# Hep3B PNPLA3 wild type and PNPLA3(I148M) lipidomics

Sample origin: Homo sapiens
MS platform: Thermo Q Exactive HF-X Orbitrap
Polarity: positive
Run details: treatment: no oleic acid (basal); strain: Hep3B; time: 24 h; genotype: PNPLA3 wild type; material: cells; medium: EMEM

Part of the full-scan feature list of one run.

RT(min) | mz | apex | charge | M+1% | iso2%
13.12 | 578.5224 | 8.0e5 | - | - | -
13.12 | 740.5202 | 7.4e5 | - | - | -
13.12 | 762.5496 | 6.8e5 | - | - | -
13.13 | 653.5498 | 2.9e6 | 1 | 50 | -
13.13 | 540.5344 | 1.5e6 | - | - | -
13.13 | 1596.1931 | 9.8e5 | - | - | -
13.13 | 641.5139 | 8.1e5 | - | - | -
13.13 | 755.6105 | 6.9e5 | - | - | -
13.15 | 832.5819 | 4.4e6 | 1 | 54 | -
13.15 | 816.5506 | 2.0e6 | 1 | 48 | -
13.15 | 755.4829 | 1.1e6 | - | - | -
13.15 | 858.5973 | 1.1e6 | - | - | -
13.15 | 1283.8209 | 8.5e5 | - | - | -
13.15 | 1550.1152 | 8.2e5 | 1 | 145 | -
13.15 | 759.6335 | 8.2e5 | - | - | -
13.16 | 658.5400 | 6.6e6 | 1 | 48 | 14
13.16 | 684.5557 | 5.2e6 | 1 | 53 | -
13.16 | 828.5739 | 1.7e6 | 1 | 52 | -
13.16 | 799.5441 | 1.4e6 | 1 | 50 | -
13.16 | 703.5737 | 1.3e6 | - | - | -
13.16 | 663.4955 | 1.1e6 | - | - | -
13.16 | 813.5475 | 9.9e5 | - | - | -
13.16 | 339.2893 | 9.6e5 | - | - | -
13.16 | 1585.1168 | 9.4e5 | - | - | -
13.16 | 1598.2041 | 7.5e5 | - | - | -
13.18 | 706.5380 | 3.1e6 | - | - | -
13.18 | 793.0861 | 1.7e6 | - | - | -
13.18 | 804.6211 | 1.2e6 | - | - | -
13.18 | 781.1824 | 8.9e5 | - | - | -
13.18 | 888.6468 | 8.2e5 | - | - | -
13.18 | 679.4690 | 6.9e5 | - | - | -
13.18 | 838.5579 | 6.7e5 | - | - | -
13.18 | 760.9673 | 6.1e5 | - | - | -
13.18 | 703.6559 | 5.7e5 | - | - | -
13.21 | 798.5407 | 2.2e6 | - | - | -
13.21 | 787.6887 | 1.5e6 | - | - | -
13.21 | 794.1041 | 9.0e5 | - | - | -
13.21 | 793.5644 | 8.4e5 | - | - | -
13.22 | 786.5323 | 2.8e6 | 1 | 51 | -
13.22 | 760.5029 | 2.1e6 | - | - | -
13.23 | 550.6282 | 7.1e6 | 1 | 42 | 10
13.23 | 786.5147 | 2.8e6 | 1 | 56 | -
13.23 | 1514.1097 | 1.6e6 | 1 | 69 | -
13.23 | 1552.1275 | 1.0e6 | - | - | -
13.23 | 1574.2009 | 9.0e5 | - | - | -
13.25 | 1504.1306 | 3.4e6 | 1 | 77 | 43
13.25 | 313.2733 | 2.1e6 | 1 | 28 | -
13.25 | 882.6062 | 1.5e6 | 1 | 55 | -
13.25 | 551.5035 | 1.2e6 | - | - | -
13.25 | 1478.1136 | 7.8e5 | - | - | -
13.25 | 1476.1046 | 6.1e5 | - | - | -
13.26 | 1531.1505 | 5.5e6 | 1 | 45 | 18
13.26 | 753.5490 | 2.5e6 | 1 | 39 | -
13.26 | 1518.1429 | 1.0e6 | 1 | 79 | -
13.26 | 865.5785 | 8.0e5 | - | - | -
13.26 | 732.5891 | 6.7e5 | - | - | -
13.26 | 786.1860 | 6.4e5 | - | - | -
13.28 | 1488.0997 | 5.4e6 | 1 | 79 | 44
13.28 | 809.6508 | 4.4e6 | - | - | -
13.28 | 786.6860 | 3.1e6 | - | - | -
13.28 | 566.5502 | 2.3e6 | 1 | 40 | -
13.28 | 786.6665 | 2.2e6 | 1 | 51 | -
13.28 | 1553.1313 | 9.7e5 | - | - | -
13.28 | 1511.0839 | 7.9e5 | - | - | -
13.28 | 1352.8781 | 7.5e5 | - | - | -
13.28 | 782.5059 | 6.7e5 | - | - | -
13.29 | 1335.8512 | 9.2e5 | 1 | 60 | -
13.29 | 730.5364 | 5.9e5 | - | - | -
13.29 | 1526.1131 | 5.8e5 | 1 | 141 | -
13.31 | 282.2789 | 2.1e6 | 1 | 23 | -
13.31 | 738.6514 | 8.4e5 | - | - | -
13.31 | 750.5260 | 7.8e5 | - | - | -
13.32 | 810.6517 | 2.0e6 | 1 | 33 | -
13.32 | 1482.9037 | 1.8e6 | 1 | 75 | -
13.32 | 1148.7664 | 1.6e6 | 1 | 49 | -
13.32 | 825.6186 | 1.2e6 | - | - | -
13.32 | 809.0831 | 8.5e5 | - | - | -
13.34 | 824.5563 | 2.6e6 | 1 | 47 | -
13.34 | 794.6045 | 1.5e6 | - | - | -
13.35 | 840.5746 | 2.7e6 | 1 | 49 | 27
13.35 | 771.6349 | 1.7e6 | 1 | 75 | -
13.35 | 830.6374 | 1.6e6 | - | - | -
13.35 | 780.5518 | 1.5e6 | - | - | -
13.35 | 341.3046 | 9.2e5 | - | - | -
13.35 | 876.5691 | 8.1e5 | - | - | -
13.35 | 1635.1389 | 8.0e5 | - | - | -
13.36 | 779.5641 | 1.1e6 | - | - | -
13.38 | 891.5950 | 5.0e6 | 1 | 59 | 18
13.38 | 798.5990 | 4.6e6 | - | - | -
13.38 | 818.6054 | 3.0e6 | 1 | 52 | -
13.38 | 913.5773 | 1.8e6 | 1 | 48 | -
13.38 | 214.3539 | 1.1e6 | - | - | -
13.38 | 830.6807 | 5.8e5 | - | - | -
13.39 | 745.6565 | 1.5e6 | 1 | 43 | -
13.39 | 1028.9185 | 7.5e5 | - | - | -
13.41 | 1279.8243 | 4.7e6 | 1 | 73 | 30
13.41 | 831.6401 | 1.1e6 | - | - | -
13.41 | 850.5599 | 6.4e5 | - | - | -
13.42 | 799.6025 | 2.1e6 | - | - | -
13.42 | 767.6025 | 7.2e5 | - | - | -
13.44 | 1323.0422 | 1.2e6 | 1 | 72 | 32
13.44 | 829.6783 | 9.8e5 | - | - | -
13.44 | 615.5333 | 8.6e5 | - | - | -
13.45 | 1349.0588 | 1.5e6 | 1 | 87 | 37
13.47 | 691.5265 | 1.3e6 | - | - | -
13.47 | 1106.7551 | 1.1e6 | 1 | 82 | -
13.48 | 1103.9394 | 7.2e6 | 1 | 81 | 33
13.48 | 558.5089 | 5.7e6 | 1 | 41 | 10
13.48 | 579.4380 | 4.2e6 | 1 | 37 | -
13.48 | 523.4719 | 3.2e6 | 1 | 41 | -
13.48 | 686.5738 | 1.5e6 | 1 | 56 | -
13.48 | 1309.8348 | 1.2e6 | 1 | 84 | -
13.48 | 849.6205 | 6.9e5 | - | - | -
13.48 | 1119.9134 | 6.3e5 | 1 | 74 | -
13.50 | 1129.9550 | 5.5e6 | 1 | 82 | 36
13.50 | 285.2422 | 4.3e6 | 1 | 21 | -
13.50 | 806.5678 | 2.8e6 | 1 | 57 | -
13.50 | 1326.8618 | 5.7e5 | 1 | 76 | -
13.51 | 1145.9294 | 6.7e5 | 1 | 60 | -
13.51 | 703.6544 | 6.5e5 | - | - | -
13.51 | 986.7138 | 6.2e5 | 1 | 73 | -
13.53 | 663.4530 | 2.7e6 | - | - | -
13.53 | 707.5407 | 1.7e6 | - | - | -
13.53 | 848.6161 | 1.2e6 | - | - | -
13.53 | 1375.0728 | 7.1e5 | - | - | -
13.53 | 538.5387 | 6.2e5 | - | - | -
13.53 | 1125.0002 | 6.1e5 | 1 | 78 | -
13.56 | 605.4538 | 6.0e6 | 1 | 36 | 12
13.56 | 1102.7222 | 7.0e5 | 1 | 81 | -
13.56 | 719.6496 | 6.5e5 | - | - | -
13.57 | 1155.9708 | 7.5e6 | 1 | 85 | 34
13.57 | 1080.7400 | 4.3e6 | 1 | 69 | 25
13.57 | 862.6310 | 3.8e6 | 1 | 53 | -
13.57 | 1205.9868 | 1.3e6 | 1 | 89 | -
13.57 | 688.5510 | 1.3e6 | 1 | 47 | -
13.57 | 1151.0150 | 1.2e6 | 1 | 113 | 36
13.57 | 672.5253 | 1.0e6 | - | - | -
13.57 | 1097.7666 | 8.1e5 | 1 | 74 | -
13.57 | 567.4980 | 7.1e5 | - | - | -
13.59 | 549.4875 | 6.6e6 | 1 | 36 | 11
13.59 | 655.4692 | 2.7e6 | 1 | 52 | 29
13.59 | 526.4311 | 2.0e6 | - | - | -
13.59 | 214.3565 | 1.1e6 | - | - | -
13.59 | 651.4502 | 5.9e5 | - | - | -
13.60 | 718.5739 | 7.3e6 | 1 | 42 | -
13.60 | 820.5837 | 5.5e6 | 1 | 68 | -
13.60 | 617.5119 | 2.0e6 | 1 | 43 | -
13.60 | 1171.9452 | 6.9e5 | 1 | 87 | -
13.62 | 934.6370 | 1.8e6 | 1 | 56 | -
13.62 | 1232.0016 | 1.4e6 | 1 | 86 | 46
13.62 | 1253.8101 | 1.2e6 | 1 | 74 | -
13.62 | 658.5876 | 1.0e6 | - | - | -
13.62 | 662.5345 | 8.4e5 | 1 | 51 | -
13.62 | 667.5179 | 8.1e5 | - | - | -
13.63 | 1181.9864 | 7.0e6 | 1 | 89 | 34
13.63 | 816.5751 | 2.8e6 | 1 | 52 | -
13.63 | 593.5135 | 1.1e6 | 1 | 51 | -
13.63 | 361.2734 | 1.0e6 | - | - | -
13.63 | 917.6111 | 7.0e5 | - | - | -
13.63 | 617.5501 | 7.0e5 | 1 | 52 | -
13.63 | 1518.1449 | 5.9e5 | 1 | 95 | -
13.65 | 575.5030 | 5.7e6 | 1 | 48 | -
13.65 | 681.4844 | 2.6e6 | 1 | 39 | 28
13.65 | 524.5400 | 2.1e6 | 1 | 37 | -
13.65 | 1177.0300 | 1.2e6 | 1 | 70 | -
13.65 | 1197.9613 | 8.4e5 | 1 | 48 | -
13.65 | 723.5102 | 7.1e5 | - | - | -
13.65 | 1258.0171 | 6.5e5 | 1 | 123 | -
13.66 | 665.5110 | 5.9e6 | 1 | 42 | -
13.66 | 797.6529 | 5.3e6 | 1 | 49 | 20
13.66 | 702.5419 | 3.2e6 | 1 | 48 | -
13.66 | 643.5287 | 1.4e6 | 1 | 51 | -
13.66 | 540.4469 | 1.2e6 | - | - | -
13.66 | 653.5495 | 9.9e5 | 1 | 42 | -
13.66 | 1363.0733 | 9.3e5 | 1 | 79 | -
13.66 | 1203.0469 | 9.1e5 | 1 | 85 | -
13.66 | 780.9408 | 7.9e5 | 1 | 46 | -
13.66 | 1570.1753 | 7.0e5 | 1 | 90 | -
13.66 | 1582.1766 | 6.4e5 | 1 | 134 | 70
13.66 | 775.6868 | 6.2e5 | - | - | -
13.66 | 764.3554 | 6.0e5 | - | - | -
13.68 | 631.4694 | 6.7e6 | 1 | 41 | 16
13.68 | 1208.0020 | 6.1e6 | 1 | 73 | 32
13.68 | 629.5500 | 4.8e6 | 1 | 45 | -
13.68 | 1132.7708 | 2.4e6 | 1 | 69 | 25
13.68 | 1540.1300 | 1.3e6 | 1 | 101 | 49
13.68 | 841.6408 | 9.4e5 | - | - | -
13.68 | 1502.1153 | 7.8e5 | 1 | 110 | 72
13.68 | 1564.1305 | 7.2e5 | 1 | 102 | 61
13.68 | 768.3372 | 7.2e5 | - | - | -
13.69 | 792.5507 | 4.5e6 | 1 | 43 | -
13.69 | 591.5341 | 2.6e6 | 1 | 42 | -
13.69 | 754.5351 | 2.1e6 | 1 | 46 | -
13.69 | 1389.0892 | 8.9e5 | 1 | 91 | 53
13.69 | 781.5550 | 8.4e5 | - | - | -
13.69 | 1223.9776 | 6.4e5 | - | - | -
13.69 | 856.6536 | 6.3e5 | - | - | -
13.69 | 338.3415 | 6.2e5 | - | - | -
13.71 | 835.6016 | 3.9e6 | - | - | -
13.71 | 770.6024 | 2.0e6 | - | - | -
13.71 | 728.5588 | 1.8e6 | 1 | 55 | -
13.71 | 860.6134 | 1.7e6 | - | - | -
13.71 | 1544.1625 | 1.1e6 | 1 | 119 | -
13.71 | 1427.1041 | 7.9e5 | 1 | 69 | -
13.72 | 858.5980 | 6.9e5 | 1 | 50 | -
13.72 | 1376.0771 | 5.7e5 | - | - | -
13.74 | 822.5970 | 4.5e6 | - | - | -
13.74 | 686.5729 | 2.5e6 | 1 | 58 | -
13.74 | 691.5267 | 2.1e6 | 1 | 57 | 19
13.74 | 850.5707 | 8.4e5 | - | - | -
13.74 | 1401.0875 | 5.6e5 | - | - | -
13.75 | 834.5977 | 7.5e6 | - | - | -
13.75 | 850.6318 | 1.4e6 | - | - | -
13.75 | 214.3574 | 9.0e5 | - | - | -
13.77 | 669.5453 | 6.1e5 | - | - | -
13.79 | 645.5813 | 7.7e5 | - | - | -
13.79 | 922.6352 | 6.7e5 | - | - | -
13.80 | 823.6011 | 2.5e6 | - | - | -
13.80 | 771.6365 | 2.0e6 | 1 | 59 | -
13.80 | 1263.8299 | 1.8e6 | 1 | 66 | 36
13.80 | 851.6337 | 9.3e5 | - | - | -
13.80 | 861.6172 | 8.3e5 | - | - | -
13.81 | 688.5206 | 9.3e5 | - | - | -
13.81 | 818.6393 | 6.2e5 | - | - | -
13.84 | 774.5345 | 9.4e5 | - | - | -
13.84 | 468.3893 | 8.1e5 | - | - | -
13.86 | 970.7188 | 7.7e5 | 1 | 86 | -
13.88 | 804.5504 | 7.9e5 | - | - | -
13.88 | 890.6376 | 6.8e5 | 1 | 47 | -
13.88 | 641.5484 | 5.9e5 | - | - | -
13.89 | 794.6056 | 4.0e6 | 1 | 46 | -
13.89 | 820.6216 | 2.8e6 | - | - | -
13.89 | 1005.8563 | 1.5e6 | - | - | -
13.89 | 1128.7379 | 7.6e5 | 1 | 69 | -
13.89 | 551.5581 | 6.3e5 | - | - | -
13.91 | 824.6152 | 3.7e6 | 1 | 59 | -
13.91 | 1106.7557 | 3.0e6 | 1 | 62 | 25
13.91 | 610.5854 | 2.6e6 | 1 | 39 | -
13.91 | 842.5904 | 1.9e6 | 1 | 54 | -
13.91 | 918.6865 | 8.3e5 | 1 | 54 | -
13.91 | 1154.0752 | 7.5e5 | 1 | 69 | -
13.91 | 1123.7814 | 6.7e5 | 1 | 67 | -
13.91 | 1457.9191 | 6.6e5 | 1 | 67 | 43
13.92 | 1181.0392 | 2.8e6 | 1 | 88 | 39
13.92 | 778.5748 | 2.3e6 | 1 | 58 | -
13.92 | 604.5062 | 1.5e6 | - | - | -
13.92 | 530.5293 | 9.7e5 | 1 | 34 | -
13.94 | 313.2734 | 2.5e6 | 1 | 27 | -
13.94 | 1207.9963 | 2.3e6 | - | - | -
13.94 | 1207.0552 | 1.6e6 | 1 | 49 | -
13.94 | 868.6064 | 1.0e6 | 1 | 75 | -
13.94 | 264.2684 | 9.4e5 | - | - | -
13.95 | 631.4695 | 4.9e6 | 1 | 43 | 14
13.95 | 337.2734 | 4.1e6 | 1 | 21 | -
13.95 | 575.5029 | 2.7e6 | 1 | 39 | -
13.95 | 821.6253 | 1.6e6 | - | - | -
13.95 | 1210.0074 | 1.0e6 | 1 | 29 | -
13.95 | 438.3787 | 8.7e5 | 1 | 23 | -
13.97 | 1234.0181 | 2.5e6 | 1 | 96 | 45
13.97 | 339.2892 | 2.2e6 | 1 | 19 | -
13.97 | 601.5186 | 1.9e6 | 1 | 44 | -
13.97 | 1279.8248 | 1.2e6 | 1 | 62 | 29
13.97 | 619.5295 | 8.8e5 | 1 | 45 | -
13.98 | 657.4853 | 5.0e6 | 1 | 30 | 11
13.98 | 274.2738 | 2.3e6 | - | - | -
13.98 | 352.2456 | 7.4e5 | - | - | -
14.00 | 826.6311 | 3.1e6 | - | - | -
14.00 | 748.6139 | 1.9e6 | - | - | -
14.00 | 1260.0334 | 1.1e6 | 1 | 108 | 43
14.01 | 720.5895 | 7.4e6 | 1 | 52 | 12
14.01 | 707.6053 | 1.6e6 | 1 | 51 | -
14.01 | 657.5933 | 1.4e6 | - | - | -
14.01 | 1254.8409 | 7.4e5 | 1 | 79 | 24
14.03 | 723.6016 | 4.0e6 | 1 | 43 | -
14.03 | 1237.8144 | 3.8e6 | 1 | 74 | 31
14.03 | 1011.9060 | 1.0e6 | - | - | -
14.03 | 730.6607 | 9.4e5 | - | - | -
14.03 | 1259.7956 | 9.3e5 | 1 | 62 | -
14.06 | 1027.9122 | 1.4e6 | 1 | 91 | -
14.07 | 745.6554 | 3.8e6 | 1 | 42 | -
14.07 | 729.6610 | 2.0e6 | - | - | -
14.07 | 1006.8604 | 9.5e5 | 1 | 59 | -
14.09 | 271.1515 | 7.8e5 | - | - | -
14.09 | 725.6874 | 6.2e5 | - | - | -
14.09 | 527.4345 | 6.2e5 | - | - | -
14.11 | 772.6212 | 2.0e6 | 1 | 55 | -
14.11 | 665.5981 | 1.8e6 | - | - | -
14.11 | 641.5977 | 1.4e6 | 1 | 45 | -
14.11 | 702.6509 | 1.2e6 | - | - | -
14.11 | 707.4951 | 1.1e6 | 1 | 53 | 25
14.11 | 704.6304 | 7.4e5 | - | - | -
14.11 | 1012.9091 | 6.9e5 | - | - | -
14.11 | 944.7032 | 6.7e5 | 1 | 72 | -
14.12 | 818.5664 | 1.8e6 | 1 | 54 | -
14.12 | 691.5274 | 1.8e6 | 1 | 54 | 19
14.12 | 686.5748 | 1.5e6 | 1 | 55 | 17
14.12 | 655.5656 | 1.2e6 | - | - | -
14.12 | 658.6244 | 1.0e6 | 1 | 42 | -
14.15 | 618.5813 | 7.3e5 | 1 | 37 | -
14.15 | 640.5623 | 6.2e5 | 1 | 57 | -
14.15 | 1566.1475 | 5.9e5 | 1 | 95 | -
14.17 | 846.6001 | 3.3e6 | 1 | 57 | 29
14.17 | 369.3515 | 1.2e6 | 1 | 23 | -
14.17 | 910.6364 | 1.2e6 | 1 | 60 | 34
14.17 | 717.5427 | 8.6e5 | - | - | -
14.17 | 683.6570 | 8.4e5 | - | - | -
14.17 | 656.5686 | 6.3e5 | - | - | -
14.18 | 840.6381 | 3.4e6 | 1 | 22 | -
14.18 | 860.6139 | 1.7e6 | 1 | 53 | -
14.18 | 712.5873 | 1.2e6 | 1 | 45 | -
14.18 | 633.5811 | 1.2e6 | 1 | 58 | -
14.18 | 684.6111 | 1.0e6 | - | - | -
14.18 | 732.5890 | 6.3e5 | 1 | 49 | -
14.20 | 792.5510 | 4.6e6 | 1 | 51 | -
14.20 | 629.5501 | 4.2e6 | 1 | 47 | -
14.20 | 888.6468 | 1.8e6 | 1 | 50 | -
14.20 | 827.6338 | 1.6e6 | - | - | -
14.20 | 1353.8617 | 1.3e6 | 1 | 72 | 31
14.20 | 768.5882 | 1.0e6 | 1 | 58 | -
14.20 | 1540.1320 | 1.0e6 | 1 | 114 | 53
14.20 | 866.2016 | 8.1e5 | 1 | 71 | 82
14.20 | 814.5306 | 6.0e5 | 1 | 61 | -
14.21 | 1120.7715 | 1.2e6 | 1 | 68 | -
14.21 | 1026.6756 | 6.3e5 | 1 | 65 | -
14.23 | 808.6368 | 1.9e6 | - | - | -
14.23 | 804.6300 | 5.6e5 | - | - | -
14.24 | 614.5478 | 4.4e6 | 1 | 41 | 7
14.24 | 797.6243 | 2.6e6 | - | - | -
14.26 | 592.5660 | 4.4e6 | 1 | 43 | 10
14.26 | 574.5554 | 4.1e6 | 1 | 43 | 11
14.26 | 890.6625 | 2.0e6 | 1 | 58 | 20
14.26 | 630.5231 | 5.7e5 | - | - | -
14.27 | 660.5562 | 1.1e6 | 1 | 62 | -
14.27 | 665.5118 | 9.4e5 | 1 | 68 | -
14.27 | 636.6034 | 7.8e5 | - | - | -
14.29 | 796.6208 | 5.3e6 | - | - | -
14.29 | 807.6348 | 3.7e6 | - | - | -
14.29 | 818.6031 | 6.8e5 | - | - | -
14.29 | 1202.0986 | 5.9e5 | - | - | -
14.29 | 1152.7985 | 5.8e5 | - | - | -
14.30 | 626.5137 | 2.1e6 | 1 | 42 | -
14.30 | 570.5470 | 1.7e6 | - | - | -
14.30 | 822.6364 | 1.5e6 | 1 | 57 | -
14.30 | 667.5272 | 9.4e5 | - | - | -
14.30 | 1369.1686 | 6.2e5 | - | - | -
14.32 | 610.5396 | 7.5e6 | 1 | 37 | 8
14.32 | 781.6195 | 7.5e6 | 1 | 51 | 11
14.32 | 862.6313 | 2.4e6 | 1 | 59 | -
14.32 | 1198.0891 | 2.0e6 | 1 | 81 | -
14.32 | 346.3332 | 1.9e6 | 1 | 32 | -
14.32 | 299.2580 | 1.7e6 | - | - | -
14.32 | 577.4797 | 6.7e5 | - | - | -
14.33 | 605.5838 | 5.2e6 | 1 | 38 | -
14.33 | 820.5840 | 4.2e6 | 1 | 55 | -
14.33 | 636.5557 | 3.6e6 | 1 | 45 | -
14.33 | 1398.1491 | 2.3e6 | 1 | 88 | 43
14.33 | 844.5811 | 1.3e6 | - | - | -
14.33 | 798.6282 | 8.4e5 | - | - | -
14.33 | 603.4955 | 8.2e5 | - | - | -
14.33 | 852.6463 | 8.1e5 | 1 | 81 | -
14.33 | 849.6183 | 7.9e5 | - | - | -
14.34 | 738.6231 | 2.7e6 | 1 | 44 | -
14.34 | 938.6756 | 1.2e6 | - | - | -
14.34 | 1372.1323 | 1.1e6 | 1 | 100 | -
14.34 | 681.5810 | 9.2e5 | - | - | -
14.34 | 760.6741 | 7.4e5 | - | - | -
14.34 | 886.6272 | 6.5e5 | - | - | -
14.34 | 363.2890 | 5.7e5 | - | - | -
14.36 | 756.6348 | 7.1e6 | 1 | 47 | 13
14.36 | 662.5715 | 1.9e6 | 1 | 49 | -
14.36 | 800.5552 | 1.7e6 | 1 | 39 | -
14.36 | 778.6155 | 1.6e6 | 1 | 57 | -
14.36 | 579.5343 | 1.2e6 | 1 | 53 | -
14.36 | 852.5863 | 1.2e6 | - | - | -
14.36 | 853.5879 | 1.1e6 | - | - | -
14.36 | 1424.1606 | 8.0e5 | 1 | 73 | -
14.36 | 604.4990 | 6.5e5 | - | - | -
14.36 | 302.7926 | 5.6e5 | - | - | -
14.36 | 739.5729 | 5.6e5 | - | - | -
14.38 | 762.6388 | 4.1e6 | - | - | -
14.38 | 762.6815 | 2.3e6 | - | - | -
14.38 | 814.7195 | 1.7e6 | - | - | -
14.38 | 482.4049 | 1.4e6 | - | - | -
14.38 | 576.5707 | 1.2e6 | - | - | -
14.38 | 818.6432 | 9.0e5 | - | - | -
14.38 | 807.8743 | 6.9e5 | - | - | -
14.38 | 1524.1915 | 6.9e5 | - | - | -
14.38 | 742.5359 | 6.7e5 | - | - | -
14.39 | 214.3525 | 1.7e6 | - | - | -
14.39 | 598.5402 | 1.6e6 | - | - | -
14.39 | 325.2736 | 9.7e5 | - | - | -
14.39 | 1365.0847 | 8.4e5 | 1 | 84 | -
14.40 | 1550.2093 | 2.6e6 | 1 | 94 | 56
14.40 | 631.5653 | 2.1e6 | - | - | -
14.40 | 1391.1034 | 1.8e6 | 1 | 55 | -
14.40 | 794.5666 | 1.7e6 | 1 | 52 | -
14.40 | 563.5038 | 7.1e5 | - | - | -
14.42 | 826.5722 | 4.5e6 | 1 | 51 | -
14.42 | 1560.1938 | 2.7e6 | 1 | 88 | 51
14.42 | 763.6386 | 1.9e6 | - | - | -
